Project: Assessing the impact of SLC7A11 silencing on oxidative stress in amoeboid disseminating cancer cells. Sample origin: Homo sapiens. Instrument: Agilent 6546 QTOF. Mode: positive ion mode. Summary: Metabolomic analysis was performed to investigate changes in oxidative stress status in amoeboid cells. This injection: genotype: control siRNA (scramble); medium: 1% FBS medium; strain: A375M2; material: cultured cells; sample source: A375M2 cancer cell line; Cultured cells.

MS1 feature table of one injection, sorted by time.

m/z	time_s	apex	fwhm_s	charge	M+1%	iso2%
851.064	740	9.6e3	6	-	-	-
992.922	740	9.4e3	7	-	-	-
982.235	740	9.0e3	6	-	-	-
934.761	740	8.5e3	8	-	-	-
1082.709	740	8.4e3	9	-	-	-
918.143	740	8.3e3	7	-	-	-
984.073	740	8.0e3	6	-	-	-
868.137	740	7.5e3	7	-	-	-
416.139	740	7.5e3	7	-	-	-
1083.186	740	7.2e3	8	-	-	-
1084.990	740	6.9e3	7	-	-	-
1104.806	740	6.5e3	5	-	-	-
941.825	740	6.4e3	8	-	-	-
994.664	740	6.2e3	8	-	-	-
1014.401	740	6.2e3	12	-	-	-
906.604	740	6.0e3	11	-	-	-
1104.618	740	5.6e3	9	-	-	-
1106.711	740	5.6e3	5	-	-	-
916.376	741	1.9e4	9	-	-	-
992.656	741	1.9e4	9	-	-	-
916.456	741	1.6e4	8	-	-	-
916.531	741	1.5e4	8	-	-	-
992.571	741	1.4e4	7	3	99	-
916.299	741	1.2e4	6	-	-	-
992.986	741	1.1e4	8	-	-	-
1082.897	741	1.0e4	9	-	-	-
906.753	741	9.4e3	8	-	-	-
852.706	741	9.1e3	6	-	-	-
982.319	741	9.1e3	6	-	-	-
1083.170	741	8.8e3	9	-	-	-
906.910	741	8.7e3	4	-	-	-
850.994	741	8.5e3	7	-	-	-
992.488	741	8.2e3	7	3	168	-
918.299	741	7.8e3	6	-	-	-
982.568	741	7.6e3	9	-	-	-
982.146	741	7.3e3	6	2	103	-
906.836	741	7.3e3	5	-	-	-
1071.805	741	7.1e3	6	-	-	-
916.836	741	7.0e3	4	-	-	-
850.852	741	7.0e3	7	-	-	-
936.525	741	6.7e3	8	-	-	-
1191.188	741	6.5e3	6	-	-	-
1082.612	741	6.2e3	7	-	-	-
919.524	741	5.9e3	5	-	-	-
1191.391	741	5.9e3	5	-	-	-
1214.882	741	5.5e3	4	-	-	-
994.404	742	1.2e4	7	-	-	-
916.223	742	1.1e4	6	-	-	-
1083.078	742	1.1e4	5	-	-	-
916.606	742	1.0e4	9	-	-	-
992.411	742	9.7e3	8	3	160	-
994.579	742	9.1e3	5	-	-	-
916.760	742	9.0e3	8	-	-	-
851.210	742	8.7e3	6	-	-	-
1100.800	742	7.6e3	8	-	-	-
994.492	742	7.3e3	8	3	101	-
918.065	742	7.3e3	7	-	-	-
917.987	742	7.2e3	5	-	-	-
851.279	742	6.9e3	7	-	-	-
588.820	742	6.3e3	25	-	-	-
908.525	742	6.1e3	7	-	-	-
1012.741	742	5.9e3	11	-	-	-
1014.649	742	5.9e3	8	-	-	-
1323.314	742	5.4e3	4	-	-	-
377.215	743	2.5e4	5	-	-	-
994.648	743	8.9e3	6	-	-	-
916.687	743	8.6e3	8	-	-	-
992.757	743	7.1e3	10	-	-	-
1082.628	743	6.9e3	10	-	-	-
1012.487	743	6.5e3	15	-	-	-
1083.059	743	6.4e3	6	-	-	-
1082.988	744	1.1e4	10	-	-	-
214.926	745	1.1e4	13	-	-	-
916.388	745	9.9e3	7	-	-	-
482.268	746	2.0e4	4	-	-	-
1003.245	746	6.5e3	6	-	-	-
229.139	747	2.1e4	6	-	-	-
1140.150	748	1.4e4	10	3	124	-
1322.025	748	1.1e4	13	-	-	-
933.118	748	1.0e4	7	-	-	-
1299.407	748	9.5e3	12	-	-	-
1042.138	748	8.5e3	13	-	-	-
947.934	748	7.1e3	14	-	-	-
1162.580	748	6.8e3	23	-	-	-
931.300	748	6.7e3	16	-	-	-
1299.912	749	2.4e4	13	-	-	-
1022.934	749	2.3e4	13	-	-	-
176.141	749	2.0e4	5	-	-	-
1040.040	749	2.0e4	11	-	-	-
1280.664	749	1.8e4	12	-	-	-
931.667	749	1.8e4	14	-	-	-
322.177	749	1.7e4	6	-	-	-
1042.329	749	1.5e4	11	-	-	-
1042.229	749	1.5e4	14	-	-	-
1042.430	749	1.4e4	10	-	-	-
1140.252	749	1.4e4	10	-	-	-
1023.036	749	1.4e4	15	-	-	-
1025.131	749	1.3e4	14	-	-	-
1159.803	749	1.3e4	14	-	-	-
1485.751	749	1.3e4	9	-	-	-
931.934	749	1.3e4	9	1	59	-
947.666	749	1.3e4	9	-	-	-
1027.126	749	1.3e4	10	-	-	-
930.032	749	1.3e4	11	-	-	-
1321.782	749	1.2e4	11	-	-	-
945.756	749	1.2e4	10	-	-	-
1159.690	749	1.2e4	17	1	80	-
945.576	749	1.1e4	13	-	-	-
1022.035	749	1.1e4	13	-	-	-
1282.533	749	1.1e4	9	2	117	-
1282.410	749	1.1e4	11	2	92	-
1138.030	749	1.1e4	11	3	238	-
1159.911	749	1.0e4	11	-	-	-
1157.807	749	1.0e4	11	3	125	-
1460.897	749	1.0e4	12	-	-	-
1160.024	749	1.0e4	15	3	120	-
1138.828	749	1.0e4	18	-	-	-
1485.194	749	1.0e4	14	-	-	-
1026.325	749	9.8e3	16	2	147	-
1043.923	749	9.7e3	13	2	82	-
1174.918	749	8.7e3	14	-	-	-
930.048	749	8.7e3	6	-	-	-
1044.128	749	8.5e3	16	2	104	-
1160.579	749	8.4e3	12	-	-	-
1282.282	749	8.3e3	12	-	-	-
1028.828	749	8.0e3	12	-	-	-
1179.245	749	8.0e3	7	-	-	-
1283.657	749	7.8e3	14	-	-	-
1302.277	749	7.3e3	5	2	151	-
1175.244	749	6.8e3	9	-	-	-
1028.630	749	6.4e3	7	-	-	-
1024.732	750	2.6e4	14	-	-	-
1138.257	750	2.6e4	10	-	-	-
1024.834	750	2.5e4	14	-	-	-
1460.332	750	2.4e4	12	-	-	-
1155.699	750	2.4e4	13	-	-	-
1460.188	750	2.3e4	12	-	-	-
1138.590	750	2.2e4	12	-	-	-
929.943	750	2.2e4	10	-	-	-
1040.030	750	2.1e4	11	-	-	-
1460.619	750	2.0e4	11	-	-	-
1299.659	750	1.8e4	13	2	112	-
1039.931	750	1.8e4	12	2	88	-
931.758	750	1.7e4	12	-	-	-
1024.433	750	1.7e4	12	2	133	-
931.578	750	1.7e4	11	-	-	-
931.849	750	1.7e4	11	-	-	-
1300.287	750	1.6e4	12	-	-	-
931.491	750	1.6e4	13	-	-	-
1025.029	750	1.5e4	11	-	-	-
1281.038	750	1.4e4	10	-	-	-
1485.323	750	1.4e4	10	-	-	-
350.168	750	1.4e4	11	-	-	-
1141.147	750	1.4e4	12	-	-	-
1485.610	750	1.4e4	11	-	-	-
1155.254	750	1.3e4	13	3	189	-
852.114	750	1.3e4	10	3	77	-
1156.032	750	1.3e4	11	-	-	-
933.302	750	1.3e4	10	-	-	-
1485.178	750	1.3e4	10	-	-	-
1300.415	750	1.2e4	13	-	-	-
1138.143	750	1.2e4	19	3	272	-
1158.158	750	1.2e4	10	-	-	-
1024.331	750	1.2e4	14	-	-	-
929.306	750	1.2e4	12	-	-	-
1283.162	750	1.1e4	13	-	-	-
1039.826	750	1.1e4	13	2	120	-
1140.028	750	1.1e4	5	-	-	-
1302.899	750	1.1e4	8	-	-	-
933.482	750	1.1e4	13	-	-	-
1304.661	750	1.1e4	13	2	119	-
1140.136	750	1.1e4	12	3	158	-
1158.364	750	1.1e4	17	-	-	-
1140.363	750	1.1e4	13	3	149	-
930.124	750	1.1e4	15	-	-	-
945.484	750	1.0e4	10	-	-	-
933.209	750	1.0e4	16	-	-	-
1043.828	750	1.0e4	13	2	84	-
305.110	750	1.0e4	5	-	-	-
1302.524	750	1.0e4	13	-	-	-
1302.796	750	1.0e4	13	-	-	-
1305.278	750	1.0e4	14	-	-	-
1155.139	750	9.7e3	11	3	247	-
1026.532	750	9.6e3	16	2	112	-
1159.574	750	9.6e3	12	3	116	-
1143.253	750	9.5e3	18	-	-	-
1023.143	750	9.5e3	20	-	-	-
1175.031	750	9.3e3	12	-	-	-
1281.160	750	9.2e3	7	-	-	-
1042.029	750	9.2e3	6	2	122	-
949.027	750	9.1e3	13	-	-	-
1040.630	750	9.0e3	9	-	-	-
1040.534	750	9.0e3	12	-	-	-
1025.231	750	9.0e3	16	-	-	-
1044.419	750	8.9e3	11	-	-	-
854.028	750	8.9e3	6	-	-	-
1459.755	750	8.9e3	9	-	-	-
1283.552	750	8.8e3	6	-	-	-
1485.040	750	8.8e3	13	-	-	-
947.844	750	8.7e3	13	-	-	-
1043.721	750	8.7e3	17	2	109	-
945.939	750	8.5e3	10	-	-	-
1143.138	750	8.3e3	13	-	-	-
1302.411	750	8.3e3	18	2	106	-
1488.464	750	8.2e3	15	-	-	-
1488.608	750	8.2e3	8	-	-	-
945.850	750	8.1e3	6	-	-	-
1160.484	750	8.1e3	8	-	-	-
1307.403	750	8.1e3	14	2	91	-
1046.022	750	8.1e3	9	-	-	-
1164.692	750	8.0e3	6	-	-	-
1143.469	750	8.0e3	13	-	-	-
1321.913	750	7.9e3	11	-	-	-
1463.615	750	7.8e3	14	-	-	-
933.845	750	7.3e3	7	-	-	-
1177.465	750	7.3e3	9	-	-	-
1324.777	750	7.2e3	8	-	-	-
1059.921	750	7.2e3	7	-	-	-
1491.028	750	7.1e3	10	-	-	-
1162.696	750	7.1e3	6	-	-	-
1490.887	750	7.0e3	11	-	-	-
1491.324	750	7.0e3	9	-	-	-
930.217	750	6.7e3	12	-	-	-
1162.147	750	6.2e3	9	-	-	-
935.296	750	6.2e3	7	-	-	-
1063.617	750	5.9e3	7	-	-	-
1299.785	751	2.4e4	11	-	-	-
1460.046	751	2.3e4	10	-	-	-
1460.474	751	2.3e4	13	-	-	-
1135.593	751	2.3e4	12	3	275	-
1280.535	751	2.2e4	11	-	-	-
1277.413	751	1.9e4	11	-	-	-
1136.591	751	1.8e4	10	-	-	-
1280.414	751	1.7e4	12	2	92	-
1158.030	751	1.7e4	11	-	-	-
1040.233	751	1.6e4	12	-	-	-
1040.132	751	1.6e4	13	-	-	-
852.198	751	1.5e4	10	-	-	-
1138.152	751	1.5e4	10	3	219	-
1138.925	751	1.4e4	8	1	52	101
1460.760	751	1.4e4	11	-	-	-
1485.462	751	1.4e4	10	-	-	-
1485.480	751	1.4e4	8	-	-	-
1140.586	751	1.3e4	13	3	110	-
1304.780	751	1.3e4	6	-	-	-
1304.531	751	1.3e4	16	2	96	-
931.482	751	1.3e4	15	-	-	-
945.666	751	1.2e4	12	-	-	-
1302.653	751	1.2e4	10	-	-	-
1304.652	751	1.2e4	8	2	112	-
1135.477	751	1.1e4	13	-	-	-
931.393	751	1.1e4	13	-	-	-
1026.226	751	1.1e4	14	2	101	-
1159.588	751	1.1e4	15	1	99	-
1280.287	751	1.1e4	14	2	156	-
1160.356	751	1.1e4	10	-	-	-
933.665	751	1.1e4	11	-	-	-
1160.147	751	1.1e4	14	-	-	-
1282.906	751	1.1e4	11	2	92	-
947.574	751	1.1e4	8	-	-	-
1304.407	751	9.2e3	14	2	128	-
854.114	751	9.2e3	12	-	-	-
933.390	751	8.9e3	12	-	-	-
1285.781	751	8.9e3	8	-	-	-
932.034	751	8.9e3	6	-	-	-
933.024	751	8.8e3	13	-	-	-
1162.914	751	8.7e3	6	-	-	-
1039.840	751	8.4e3	11	2	161	-
1046.123	751	8.3e3	11	-	-	-
1485.910	751	8.1e3	15	-	-	-
1059.823	751	8.1e3	6	-	-	-
1174.804	751	8.1e3	14	3	115	-
853.951	751	7.9e3	8	-	-	-
1324.522	751	7.7e3	5	-	-	-
1175.357	751	7.5e3	7	-	-	-
1028.522	751	7.4e3	11	2	99	-
949.300	751	7.3e3	7	-	-	-
1182.020	751	7.1e3	6	-	-	-
1142.693	751	7.0e3	14	3	107	-
1142.590	751	7.0e3	8	-	-	-
1162.799	751	7.0e3	14	-	-	-
1307.270	751	6.8e3	10	-	-	-
1182.469	751	6.5e3	13	-	-	-
945.401	751	6.3e3	11	-	-	-
1326.524	751	5.9e3	14	-	-	-
929.396	752	2.2e4	12	-	-	-
1459.899	752	1.7e4	10	1	54	-
1299.534	752	1.5e4	13	2	151	-
1140.814	752	1.4e4	13	-	-	-
1302.535	752	1.3e4	13	-	-	-
852.281	752	1.1e4	14	-	-	-
1160.469	752	1.1e4	11	-	-	-
1283.280	752	1.1e4	16	-	-	-
1155.387	752	1.1e4	7	-	-	-
1042.125	752	1.1e4	11	2	96	-
1026.130	752	1.1e4	9	2	153	-
1459.913	752	1.0e4	13	1	87	-
1026.434	752	1.0e4	10	2	123	-
1278.662	752	9.7e3	16	-	-	-
1044.023	752	9.2e3	23	2	111	-
1302.670	752	9.2e3	18	-	-	-
1280.301	752	8.5e3	7	2	204	-
1463.336	752	8.4e3	6	-	-	-
1042.643	752	8.3e3	5	-	-	-
1485.891	752	8.2e3	10	-	-	-
1286.028	752	8.1e3	9	-	-	-
1143.483	752	8.0e3	7	-	-	-
1175.258	752	7.9e3	15	-	-	-
1157.583	752	7.8e3	7	3	198	-
1488.596	752	7.7e3	9	-	-	-
1029.229	752	7.6e3	16	-	-	-
1039.735	752	7.3e3	7	-	-	-
1026.519	752	7.3e3	9	2	147	-
1177.809	752	7.1e3	15	-	-	-
1278.097	752	7.1e3	15	3	340	-
1299.802	753	2.4e4	8	-	-	-
1155.812	753	1.9e4	11	-	-	-
1155.367	753	1.9e4	12	-	-	-
1022.133	753	1.8e4	15	1	53	-
1025.040	753	1.5e4	7	-	-	-
1280.550	753	1.5e4	7	-	-	-
1460.773	753	1.1e4	14	-	-	-
1140.031	753	1.1e4	10	3	113	-
1143.363	753	1.1e4	13	-	-	-
1282.780	753	1.1e4	16	2	107	-
1321.903	753	9.6e3	13	-	-	-
1282.656	753	9.2e3	14	-	-	-
1283.046	753	8.6e3	16	-	-	-
852.031	753	8.6e3	9	3	174	-
1321.655	753	8.6e3	16	-	-	-
947.753	753	8.5e3	6	-	-	-
1142.809	753	7.8e3	11	-	-	-
1162.133	753	7.0e3	9	-	-	-
1463.769	753	7.0e3	7	-	-	-
1142.910	753	6.9e3	10	-	-	-
1322.163	753	6.6e3	6	-	-	-
1280.676	754	1.1e4	13	-	-	-
1485.628	754	9.0e3	14	-	-	-
1326.653	754	8.4e3	14	-	-	-
1463.473	754	8.0e3	19	-	-	-
1177.691	754	7.6e3	10	-	-	-
1043.627	754	6.8e3	10	-	-	-
1164.469	754	6.6e3	8	-	-	-
1307.781	754	6.0e3	9	-	-	-
1135.488	755	8.4e3	10	2	91	-
1282.793	755	7.4e3	8	-	-	-
1160.040	755	7.4e3	6	-	-	-
1305.399	755	5.5e3	12	-	-	-
1485.336	756	9.8e3	14	-	-	-
1278.526	756	9.6e3	7	-	-	-
1304.788	756	9.2e3	17	-	-	-
1138.931	756	7.4e3	15	-	-	-
246.932	756	5.4e3	11	-	-	-
929.767	757	1.7e4	9	-	-	-
1136.388	757	1.2e4	18	-	-	-
1136.069	757	7.8e3	12	-	-	-
1277.960	757	6.2e3	6	-	-	-
1304.916	757	5.6e3	10	-	-	-
1485.489	757	5.4e3	7	-	-	-
1138.604	758	1.0e4	15	-	-	-
1026.945	758	8.3e3	5	-	-	-
1282.520	758	7.6e3	21	-	-	-
1179.917	758	5.5e3	5	-	-	-
1277.432	758	5.2e3	8	-	-	-
1293.538	759	7.9e3	9	-	-	-
1155.709	759	7.7e3	23	-	-	-
1149.928	759	7.4e3	6	-	-	-
1300.179	759	6.7e3	7	-	-	-
1278.302	760	1.5e4	9	-	-	-
1278.066	760	1.3e4	7	-	-	-
1280.772	760	9.9e3	6	-	-	-
1157.928	760	7.9e3	7	-	-	-
1035.047	760	6.4e3	6	-	-	-
1293.410	760	5.5e3	5	-	-	-
1164.694	760	5.2e3	8	-	-	-
273.164	761	1.1e4	4	-	-	-
1150.043	761	6.7e3	19	-	-	-
1293.422	761	6.5e3	15	-	-	-
1035.137	761	6.1e3	10	-	-	-
1035.336	761	5.5e3	6	-	-	-
1136.169	762	1.2e4	13	-	-	-
1155.797	762	8.1e3	10	-	-	-
1150.153	762	7.2e3	7	-	-	-
450.806	762	5.9e3	23	-	-	-
1162.477	762	5.5e3	9	-	-	-
1024.836	763	8.4e3	23	-	-	-
1149.936	763	7.4e3	16	-	-	-
1149.715	763	6.7e3	26	-	-	-
374.901	763	6.5e3	35	-	-	-
1300.053	764	7.3e3	10	-	-	-
1138.710	764	7.1e3	22	-	-	-
1277.548	765	1.2e4	10	2	139	-
325.112	765	1.2e4	11	-	-	-
1078.873	765	6.0e3	7	-	-	-
1022.237	766	1.1e4	13	-	-	-
1186.365	766	8.6e3	6	2	80	-
1184.568	766	8.2e3	5	-	-	-
1193.259	766	8.0e3	7	-	-	-
1076.870	766	7.8e3	7	-	-	-
1186.464	766	7.2e3	12	-	-	-
